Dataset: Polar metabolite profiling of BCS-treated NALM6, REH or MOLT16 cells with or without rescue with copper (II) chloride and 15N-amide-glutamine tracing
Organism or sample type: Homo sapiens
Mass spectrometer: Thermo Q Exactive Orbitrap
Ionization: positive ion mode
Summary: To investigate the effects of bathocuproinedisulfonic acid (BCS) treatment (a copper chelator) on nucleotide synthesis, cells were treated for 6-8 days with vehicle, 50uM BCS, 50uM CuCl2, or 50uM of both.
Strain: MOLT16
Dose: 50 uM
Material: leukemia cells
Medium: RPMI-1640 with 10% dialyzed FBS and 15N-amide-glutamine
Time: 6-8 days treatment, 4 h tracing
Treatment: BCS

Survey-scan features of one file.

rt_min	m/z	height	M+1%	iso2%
10.99	342.102	9.4e4	-	-
10.99	279.091	8.8e4	-	-
11.01	331.076	1.0e6	14	-
11.01	229.045	7.6e5	-	-
11.01	320.060	5.7e5	-	-
11.01	236.076	4.8e5	-	-
11.01	351.102	3.3e5	-	-
11.01	363.055	3.0e5	-	-
11.01	259.055	3.0e5	-	-
11.01	395.092	2.8e5	-	-
11.01	282.081	2.7e5	-	-
11.01	336.103	2.6e5	-	-
11.01	324.091	2.6e5	-	-
11.01	90.055	2.5e5	-	-
11.01	310.076	2.5e5	-	-
11.01	412.097	2.4e5	-	-
11.01	494.126	2.0e5	-	-
11.01	424.108	2.0e5	-	-
11.01	385.087	1.9e5	-	-
11.01	292.066	1.9e5	-	-
11.01	379.097	1.7e5	-	-
11.01	450.136	1.6e5	-	-
11.01	406.097	1.3e5	-	-
11.01	228.050	1.1e5	-	-
11.01	200.056	1.1e5	-	-
11.01	680.475	1.1e5	-	-
11.01	241.045	1.1e5	-	-
11.01	270.102	1.0e5	-	-
11.01	475.082	9.8e4	-	-
11.01	175.090	9.7e4	-	-
11.01	372.131	9.5e4	-	-
11.04	232.081	1.0e6	-	-
11.04	260.076	5.9e5	-	-
11.04	308.097	5.5e5	-	-
11.04	338.071	5.2e5	-	-
11.04	195.077	4.3e5	-	-
11.04	589.043	3.2e5	-	-
11.04	274.055	3.1e5	-	-
11.04	286.055	2.6e5	-	-
11.04	175.072	2.0e5	-	-
11.04	165.051	1.9e5	-	-
11.04	308.060	1.9e5	-	-
11.04	294.100	1.8e5	-	-
11.04	196.061	1.7e5	-	-
11.04	896.059	1.3e5	-	-
11.04	370.096	1.3e5	-	-
11.04	343.038	1.2e5	-	-
11.04	497.126	1.2e5	-	-
11.04	302.049	1.1e5	-	-
11.04	380.081	1.0e5	-	-
11.04	335.059	1.0e5	-	-
11.04	760.578	9.3e4	-	-
11.04	182.045	9.0e4	-	-
11.04	176.056	8.9e4	-	-
11.04	394.108	8.8e4	-	-
11.04	166.079	8.4e4	-	-
11.06	532.972	1.9e5	-	-
11.06	328.076	1.8e5	-	-
11.06	167.034	1.0e5	-	-
11.06	398.092	1.0e5	-	-
11.06	746.096	1.0e5	-	-
11.06	152.034	9.9e4	-	-
11.06	432.124	8.4e4	-	-
11.11	461.104	3.0e5	-	-
11.11	139.018	1.7e5	-	-
11.11	216.087	1.5e5	-	-
11.11	419.092	1.4e5	-	-
11.11	135.055	1.2e5	-	-
11.11	272.087	1.2e5	-	-
11.11	578.146	1.2e5	-	-
11.11	216.050	1.1e5	-	-
11.11	227.066	9.7e4	-	-
11.13	239.066	9.4e5	11	-
11.13	422.035	9.4e5	-	-
11.13	303.081	8.4e5	12	-
11.13	174.040	8.2e5	-	-
11.13	589.009	7.9e5	26	19
11.13	278.086	7.1e5	-	-
11.13	334.076	5.2e5	-	-
11.13	269.099	5.2e5	-	-
11.13	258.060	4.4e5	-	-
11.13	213.087	4.1e5	-	-
11.13	759.970	3.8e5	39	33
11.13	236.124	3.6e5	-	-
11.13	352.086	3.2e5	-	-
11.13	180.051	2.9e5	-	-
11.13	547.001	2.9e5	-	-
11.13	627.946	2.8e5	-	-
11.13	213.099	2.7e5	-	-
11.13	894.045	2.6e5	-	-
11.13	273.071	2.6e5	-	-
11.13	479.114	2.5e5	-	-
11.13	275.039	2.5e5	-	-
11.13	215.067	2.5e5	-	-
11.13	431.092	2.5e5	-	-
11.13	551.955	2.3e5	-	-
11.13	753.965	2.0e5	-	-
11.13	242.066	2.0e5	-	-
11.13	97.029	1.9e5	-	-
11.13	433.108	1.9e5	-	-
11.13	567.060	1.9e5	-	-
11.13	222.061	1.7e5	-	-
11.13	81.999	1.7e5	-	-
11.13	200.041	1.7e5	-	-
11.13	376.086	1.6e5	-	-
11.13	153.066	1.6e5	-	-
11.13	586.093	1.5e5	-	-
11.13	252.071	1.5e5	-	-
11.13	348.090	1.3e5	-	-
11.13	579.129	1.3e5	-	-
11.13	137.035	1.2e5	-	-
11.13	198.186	1.2e5	-	-
11.13	216.018	1.2e5	-	-
11.13	305.061	1.1e5	-	-
11.13	330.043	1.1e5	-	-
11.13	295.084	1.1e5	-	-
11.13	97.027	1.1e5	-	-
11.13	229.199	1.1e5	-	-
11.13	454.997	1.0e5	-	-
11.13	416.081	1.0e5	-	-
11.13	233.085	1.0e5	-	-
11.13	663.452	9.7e4	-	-
11.13	380.166	9.3e4	-	-
11.13	128.107	9.2e4	-	-
11.13	124.039	9.1e4	-	-
11.16	246.985	4.8e5	-	-
11.16	407.128	3.6e5	-	-
11.16	248.076	2.1e5	-	-
11.16	137.065	1.9e5	-	-
11.16	191.019	1.6e5	-	-
11.16	261.060	1.5e5	-	-
11.16	426.990	1.3e5	-	-
11.16	304.076	1.2e5	-	-
11.16	268.066	1.2e5	-	-
11.16	262.056	1.2e5	-	-
11.16	194.085	1.1e5	-	-
11.16	97.991	9.7e4	-	-
11.16	263.076	9.7e4	-	-
11.18	442.062	4.6e5	-	-
11.18	176.038	3.1e5	-	-
11.18	156.029	2.3e5	-	-
11.18	305.049	1.8e5	-	-
11.18	409.107	1.2e5	-	-
11.18	309.092	1.1e5	-	-
11.18	480.098	1.1e5	-	-
11.18	150.128	1.0e5	-	-
11.18	567.968	1.0e5	-	-
11.18	403.144	1.0e5	-	-
11.18	190.108	9.4e4	-	-
11.21	317.060	6.9e5	-	-
11.21	171.113	5.7e5	-	-
11.21	364.064	2.3e5	-	-
11.21	365.062	2.1e5	-	-
11.21	311.107	1.7e5	-	-
11.21	418.108	1.5e5	-	-
11.21	287.039	1.5e5	-	-
11.21	179.045	1.2e5	-	-
11.21	176.056	1.2e5	-	-
11.21	274.014	1.2e5	-	-
11.21	441.065	1.1e5	-	-
11.21	183.077	9.2e4	-	-
11.23	245.076	3.9e5	-	-
11.23	314.107	3.6e5	-	-
11.23	280.065	3.4e5	-	-
11.23	362.082	2.8e5	-	-
11.23	214.091	2.6e5	-	-
11.23	144.982	2.1e5	-	-
11.23	350.118	1.9e5	-	-
11.23	403.037	1.8e5	-	-
11.23	285.093	1.6e5	-	-
11.23	504.111	1.3e5	-	-
11.23	281.098	1.2e5	-	-
11.23	394.108	1.2e5	-	-
11.23	251.068	9.2e4	-	-
11.23	201.088	9.2e4	-	-
11.26	335.071	8.0e5	14	-
11.26	228.196	5.7e5	-	-
11.26	239.139	2.5e5	-	-
11.26	164.128	2.1e5	-	-
11.26	721.503	1.9e5	-	-
11.26	506.126	1.5e5	-	-
11.26	444.379	1.5e5	-	-
11.26	461.358	1.5e5	-	-
11.26	460.203	1.3e5	-	-
11.26	138.092	1.2e5	-	-
11.26	146.981	1.1e5	-	-
11.26	266.134	1.1e5	-	-
11.26	333.056	9.4e4	-	-
11.26	377.165	8.8e4	-	-
11.28	277.066	3.8e5	-	-
11.28	706.012	3.3e5	58	44
11.28	251.087	3.3e5	-	-
11.28	74.024	3.3e5	-	-
11.28	181.098	1.3e5	-	-
11.28	441.079	1.2e5	-	-
11.28	245.194	9.5e4	-	-
11.31	160.037	8.1e5	-	-
11.31	116.034	6.3e5	-	-
11.31	359.069	5.6e5	12	-
11.31	353.092	4.8e5	-	-
11.31	215.007	2.8e5	-	-
11.31	354.090	2.6e5	-	-
11.31	222.108	2.3e5	-	-
11.31	375.075	1.5e5	-	-
11.31	216.003	1.2e5	-	-
11.31	194.118	1.1e5	-	-
11.31	375.042	9.8e4	-	-
11.33	206.114	3.6e5	-	-
11.33	164.056	3.1e5	-	-
11.33	382.077	1.8e5	-	-
11.33	102.092	8.8e4	-	-
11.33	429.036	8.2e4	-	-
11.35	363.066	5.7e5	-	-
11.35	382.108	1.5e5	-	-
11.35	316.065	1.5e5	-	-
11.35	157.061	1.4e5	-	-
11.35	434.105	9.3e4	-	-
11.38	181.025	2.7e5	-	-
11.38	211.035	2.4e5	-	-
11.38	227.184	1.7e5	-	-
11.38	270.102	9.9e4	-	-
11.38	421.334	9.7e4	-	-
11.38	462.087	9.4e4	-	-
11.38	395.997	8.6e4	-	-
11.38	205.082	8.3e4	-	-
11.40	269.037	4.3e5	-	-
11.43	277.102	5.0e5	-	-
11.43	365.070	4.6e5	-	-
11.43	360.113	3.2e5	-	-
11.43	155.082	3.0e5	-	-
11.43	391.043	2.5e5	-	-
11.43	307.065	2.3e5	-	-
11.43	375.113	2.1e5	-	-
11.43	338.341	8.2e4	-	-
11.45	477.099	1.9e5	-	-
11.45	355.097	1.6e5	-	-
11.45	422.092	1.1e5	-	-
11.45	615.138	1.0e5	-	-
11.48	327.079	7.1e5	-	-
11.48	495.110	3.1e5	-	-
11.48	447.018	2.3e5	-	-
11.48	202.035	1.9e5	-	-
11.48	484.276	1.6e5	-	-
11.48	234.041	1.4e5	-	-
11.48	287.087	8.3e4	-	-
11.50	361.086	3.3e5	-	-
11.50	350.155	1.7e5	-	-
11.50	343.053	1.5e5	-	-
11.50	462.992	1.2e5	-	-
11.50	151.097	9.0e4	-	-
11.50	196.983	8.7e4	-	-
11.53	252.993	4.4e5	-	-
11.53	470.114	2.7e5	-	-
11.53	330.028	2.4e5	-	-
11.53	467.114	2.0e5	-	-
11.53	404.023	1.7e5	-	-
11.53	290.145	1.4e5	-	-
11.53	446.034	1.0e5	-	-
11.53	163.072	9.1e4	-	-
11.55	191.038	2.7e5	-	-
11.55	329.045	2.0e5	-	-
11.55	576.130	1.6e5	-	-
11.55	645.129	1.5e5	-	-
11.55	337.134	1.1e5	-	-
11.55	271.053	1.0e5	-	-
11.55	346.064	8.6e4	-	-
11.55	507.092	8.4e4	-	-
11.58	189.051	6.8e5	-	-
11.58	451.119	6.2e5	23	-
11.58	181.009	6.2e5	-	-
11.58	251.027	4.0e5	-	-
11.58	265.066	2.1e5	-	-
11.58	156.030	2.1e5	-	-
11.58	183.040	1.9e5	-	-
11.58	209.049	1.6e5	-	-
11.58	513.120	1.6e5	-	-
11.58	482.997	1.5e5	-	-
11.58	334.984	1.4e5	-	-
11.58	267.118	1.2e5	-	-
11.58	143.040	1.2e5	-	-
11.58	190.050	1.2e5	-	-
11.58	449.122	1.0e5	-	-
11.58	301.052	9.1e4	-	-
11.60	496.113	8.7e4	-	-
11.68	346.087	1.1e6	13	-
11.68	246.001	5.4e5	-	-
11.68	469.130	2.0e5	-	-
11.68	275.051	1.7e5	-	-
11.68	459.088	1.7e5	-	-
11.68	474.085	1.5e5	-	-
11.68	425.083	1.2e5	-	-
11.68	512.137	1.2e5	-	-
11.68	434.091	1.0e5	-	-
11.68	407.092	9.7e4	-	-
11.68	147.092	9.3e4	-	-
11.70	236.124	9.0e5	9	-
11.70	383.092	8.5e5	15	-
11.70	386.080	5.9e5	12	-
11.70	207.061	4.8e5	-	-
11.70	302.097	2.6e5	-	-
11.70	405.074	2.4e5	-	-
11.70	226.075	2.2e5	-	-
11.70	437.104	1.6e5	-	-
11.70	419.080	1.6e5	-	-
11.70	477.084	1.4e5	-	-
11.70	337.000	1.3e5	-	-
11.70	444.078	1.2e5	-	-
11.70	410.139	1.1e5	-	-
11.70	268.066	1.1e5	-	-
11.70	327.102	1.0e5	-	-
11.70	449.034	9.5e4	-	-
11.70	457.072	9.0e4	-	-
11.73	255.008	1.5e5	-	-
11.73	274.066	1.4e5	-	-
11.73	461.358	1.2e5	-	-
11.75	90.092	9.4e4	-	-
11.78	140.082	3.9e5	-	-
11.78	740.008	3.1e5	36	-
11.78	81.045	3.0e5	-	-
11.83	613.155	3.3e5	27	-
11.83	233.027	3.0e5	-	-
11.83	238.038	2.2e5	-	-
11.83	641.147	8.9e4	-	-
11.83	332.044	8.8e4	-	-
11.83	616.160	8.4e4	-	-
11.83	385.027	8.2e4	-	-
11.85	231.061	8.3e5	9	-
11.85	147.029	7.4e5	-	-
11.85	244.045	6.9e5	-	-
11.85	369.053	6.5e5	12	-
11.85	443.051	6.4e5	19	-
11.85	319.076	5.8e5	-	-
11.85	220.093	4.0e5	-	-
11.85	465.033	3.1e5	26	-
11.85	162.040	2.9e5	-	-
11.85	174.998	2.7e5	-	-
11.85	269.037	2.5e5	-	-
11.85	289.066	2.3e5	-	-
11.85	129.018	2.2e5	-	-
11.85	240.050	2.2e5	-	-
11.85	172.024	2.1e5	-	-
11.85	165.051	2.1e5	-	-
11.85	323.045	1.8e5	-	-
11.85	301.065	1.8e5	-	-
11.85	277.102	1.8e5	-	-
11.85	261.071	1.8e5	-	-
11.85	200.041	1.7e5	-	-
11.85	211.019	1.6e5	-	-
11.85	577.096	1.6e5	-	-
11.85	355.097	1.4e5	-	-
11.85	274.040	1.4e5	-	-
11.85	226.035	1.2e5	-	-
11.85	194.030	1.1e5	-	-
11.85	172.061	1.1e5	-	-
11.85	309.226	1.1e5	-	-
11.85	315.067	1.1e5	-	-
11.85	211.035	1.1e5	-	-
11.85	193.009	1.1e5	-	-
11.85	363.054	9.5e4	-	-
11.85	354.102	9.3e4	-	-
11.85	460.078	9.2e4	-	-
11.85	326.071	8.5e4	-	-
11.85	179.045	8.5e4	-	-
11.85	266.027	8.4e4	-	-
11.85	126.019	8.3e4	-	-
11.87	124.041	1.9e5	-	-
11.87	144.029	1.5e5	-	-
11.87	165.068	1.2e5	-	-
11.87	289.102	1.1e5	-	-
11.87	156.991	1.0e5	-	-
11.92	125.038	2.2e5	-	-
11.92	506.078	2.1e5	-	-
11.92	166.065	1.5e5	-	-
11.92	540.133	9.3e4	-	-
11.95	164.067	1.1e6	-	-
11.95	388.048	9.9e5	16	-
11.95	164.103	8.7e5	-	-
11.95	236.051	3.3e5	-	-
11.95	265.066	3.2e5	-	-
11.95	82.014	2.4e5	-	-
11.95	197.023	2.0e5	-	-
11.95	208.093	1.9e5	-	-
11.95	213.036	1.8e5	-	-
11.95	196.026	1.6e5	-	-
11.95	746.097	1.1e5	-	-
11.95	141.051	1.1e5	-	-
11.95	344.990	1.1e5	-	-
11.95	411.124	1.0e5	-	-
11.95	590.089	9.9e4	-	-
11.95	211.003	8.6e4	-	-
11.97	144.066	3.1e5	-	-
11.97	203.151	1.9e5	-	-
11.97	254.106	1.3e5	-	-
11.97	485.125	9.7e4	-	-
11.97	287.048	9.6e4	-	-
12.00	319.065	2.8e5	-	-
12.00	344.058	2.3e5	-	-
12.02	603.142	3.5e5	23	-
12.02	124.042	9.2e4	-	-
12.02	410.072	8.4e4	-	-
